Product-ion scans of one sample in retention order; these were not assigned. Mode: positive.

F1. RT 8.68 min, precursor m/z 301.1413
> 30 %: [301.144]
5–30 %: [107.968,176.042,199.169,223.037,227.224,236.898,290.986,294.949]
≤ 5 %: [233.014]

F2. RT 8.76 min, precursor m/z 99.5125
> 30 %: [88.005,88.026,89.008,96.010,97.009]
5–30 %: [86.018,92.879,98.007]

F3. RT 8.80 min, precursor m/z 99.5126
> 30 %: [79.017,87.005,88.024,90.946,92.938,96.011,97.104]
5–30 %: [88.002]

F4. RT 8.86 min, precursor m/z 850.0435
> 30 %: [807.994,850.046]
5–30 %: [158.943,164.959,227.925,244.922,284.874,308.757,384.187,405.861,430.702,500.704,543.950,558.724,585.742,669.145,675.980,684.776,689.088,706.646,726.856,741.024,792.951,801.134,807.904,808.946,809.004,810.017]

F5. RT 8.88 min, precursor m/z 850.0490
> 30 %: [808.006,850.039]
5–30 %: [261.948,279.045,312.906,316.931,332.961,351.955,359.947,371.867,385.231,398.780,431.943,463.744,543.961,545.949,590.753,664.633,669.062,670.870,675.982,693.904,722.650,751.692,807.798,807.870,808.998,811.086]

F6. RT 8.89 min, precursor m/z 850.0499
> 30 %: [808.003,850.044]
5–30 %: [159.038,170.942,212.917,223.032,234.808,250.928,258.954,355.247,369.413,381.149,387.322,402.941,424.881,426.858,451.754,482.282,675.947,687.811,695.618,731.592,760.230,765.451,769.105,774.376,808.954,809.006]

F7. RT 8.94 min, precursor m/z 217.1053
> 30 %: [217.103]
5–30 %: [90.975,105.036,124.119,133.937,145.024,151.942,154.969,169.950,170.949,174.956,176.948,203.956,210.922,212.925]

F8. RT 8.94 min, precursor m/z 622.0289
> 30 %: [622.029]
5–30 %: [80.943,134.923,152.937,177.012,182.973,206.940,217.824,242.848,244.833,285.947,289.946,308.255,348.736,391.955,466.850,472.829,477.651,477.965,492.902,526.386,529.216,533.504,538.880,541.004,543.724,561.113,568.809]

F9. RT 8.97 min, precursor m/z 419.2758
> 30 %: [419.276]
5–30 %: [142.058,171.882,179.997,226.975,260.911,291.824,293.830,394.962]
≤ 5 %: [136.997,202.955,223.974,229.060,245.041,250.089,258.921,263.936,266.839,267.885,306.027,306.905,310.318,333.162,354.856,370.917,381.885,401.197,407.052]

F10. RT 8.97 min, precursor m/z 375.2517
> 30 %: [375.254]
5–30 %: [84.958,213.085,259.008,295.956,304.933,307.922,316.884,331.228,344.931,373.214]
≤ 5 %: [246.120,296.997,327.149]

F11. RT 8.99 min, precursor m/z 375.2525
> 30 %: [375.253]
5–30 %: [228.058,263.177,266.826,267.985,280.051,288.359,328.817,345.407]
≤ 5 %: [194.092,257.908,288.841,295.876,297.029,322.339,342.834,373.251]

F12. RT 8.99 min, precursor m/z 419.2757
> 30 %: [419.274]
5–30 %: [168.968,339.824,395.866]
≤ 5 %: [83.020,147.051,162.995,168.943,202.931,215.185,234.917,250.933,276.948,286.847,295.883,303.178,312.777,373.204,381.706,382.330,388.112,389.840,394.820,395.180,417.261]

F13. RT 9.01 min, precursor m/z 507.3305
> 30 %: [507.329]
≤ 5 %: [127.044,142.062,213.006,213.965,232.075,232.875,255.026,292.824,300.895,324.798,328.886,328.962,343.875,371.158,378.923,400.055,402.126,421.001,424.729,438.876,442.382,449.858,457.834,459.991,466.068,490.490,505.361]

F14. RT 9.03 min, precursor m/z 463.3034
> 30 %: [463.303]
≤ 5 %: [142.063,156.080,157.061,199.091,201.984,234.060,239.203,245.808,300.931,308.217,318.949,329.010,337.158,338.171,346.897,368.792,379.935,389.943,395.013,402.215,406.918,415.032,424.522,424.828,436.047,443.326,449.750]

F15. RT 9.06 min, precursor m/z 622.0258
> 30 %: [622.030]
5–30 %: [87.042,125.991,244.921,245.936,263.945,265.911,271.946,286.781,308.232,311.932,316.847,354.716,378.813,403.016,455.967,462.768,478.009,482.779,516.796,520.623,540.005,540.792,541.008,565.143,576.653,578.210,619.355]

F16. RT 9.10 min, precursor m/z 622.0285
> 30 %: [622.028]
5–30 %: [158.968,227.931,267.940,292.925,307.158,324.255,346.407,352.781,364.829,389.265,393.966,394.949,442.020,455.979,472.231,480.175,493.885,502.850,525.958,527.455,536.806,540.001,542.777,580.942,585.057,619.422,620.426]

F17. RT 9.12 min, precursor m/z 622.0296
> 30 %: [622.029]
5–30 %: [80.947,162.066,208.931,226.974,242.841,243.937,244.906,291.943,309.957,312.848,332.936,358.921,382.861,391.940,393.973,404.964,414.256,456.684,477.006,529.605,530.896,536.808,540.013,541.380,543.839,564.787,575.853]

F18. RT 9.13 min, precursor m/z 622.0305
> 30 %: [622.022]
5–30 %: [127.975,176.977,204.977,207.129,239.885,246.915,262.842,262.918,267.936,268.920,307.002,314.934,331.936,332.927,391.982,396.887,408.849,414.988,451.938,477.984,504.914,540.004,555.800,559.773,560.761,578.752,580.519]

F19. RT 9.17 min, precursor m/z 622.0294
> 30 %: [622.027]
5–30 %: [125.985,245.947,267.943,268.943,274.927,290.925,308.997,311.944,337.110,354.943,413.879,417.107,427.222,440.710,455.992,477.995,486.361,518.695,524.662,530.823,540.000,540.842,551.130,552.024,558.743,619.369,619.436]

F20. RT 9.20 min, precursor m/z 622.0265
> 30 %: [622.027]
5–30 %: [135.112,167.929,210.962,280.934,284.812,291.930,335.388,338.241,348.785,349.956,352.941,359.821,372.934,398.654,412.728,421.339,429.040,476.000,478.002,512.701,540.006,552.428,565.059,580.037,619.341,619.380,619.432]

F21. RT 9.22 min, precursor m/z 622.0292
> 30 %: [622.030]
5–30 %: [197.028,226.869,244.920,248.924,300.914,304.357,310.942,331.948,339.841,344.852,345.023,351.956,394.969,411.682,413.968,440.772,460.740,476.987,479.745,498.737,500.760,536.810,540.814,562.753,579.173,582.424,619.440]

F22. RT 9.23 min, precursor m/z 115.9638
> 30 %: [115.964]
5–30 %: [74.939,75.025]

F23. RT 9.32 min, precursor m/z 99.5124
> 30 %: [87.004,96.012,97.009]
5–30 %: [90.947,97.098]

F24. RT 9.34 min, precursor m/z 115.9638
> 30 %: [115.964]
5–30 %: [74.936,76.943]

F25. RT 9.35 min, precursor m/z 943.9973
> 30 %: [943.993]
5–30 %: [80.947,157.060,213.067,224.858,250.161,349.733,369.757,394.946,429.065,441.679,548.678,555.296,585.623,624.513,657.545,689.946,698.752,712.751,714.714,744.910,759.523,778.898,792.417,832.029,861.594,940.676,941.685]

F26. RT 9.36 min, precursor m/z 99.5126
> 30 %: [79.001,87.006,96.009,97.012,98.009]
5–30 %: [74.938,83.997,96.995]

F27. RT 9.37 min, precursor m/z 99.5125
> 30 %: [87.000,88.002,89.003,96.009,97.010,97.029]

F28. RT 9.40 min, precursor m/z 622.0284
> 30 %: [622.033]
5–30 %: [90.980,247.928,267.942,268.926,390.744,393.958,417.766,461.322,500.050,509.424,532.907,549.761,558.013,598.547,619.357,619.442,620.367]
≤ 5 %: [230.998,269.935,332.937,373.968,415.211,457.986,502.738,531.360,555.869,565.806]

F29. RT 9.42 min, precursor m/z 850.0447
> 30 %: [807.999,850.044]
5–30 %: [90.973,319.936,386.139,419.910,472.945,513.985,543.941,579.739,632.264,655.970,675.993,690.644,714.633,750.430,807.519,807.887,809.005,830.918]
≤ 5 %: [340.924,349.962,553.757,563.965,631.180,695.985,745.399,804.173]

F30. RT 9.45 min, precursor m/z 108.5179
> 30 %: [86.993,87.004,97.010,98.012]
5–30 %: [86.007,86.923,88.002,96.009,100.004]

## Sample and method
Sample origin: Mus musculus
Mass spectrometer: maXis
Treatment: saline, Streptococcus
Material: urine
Study: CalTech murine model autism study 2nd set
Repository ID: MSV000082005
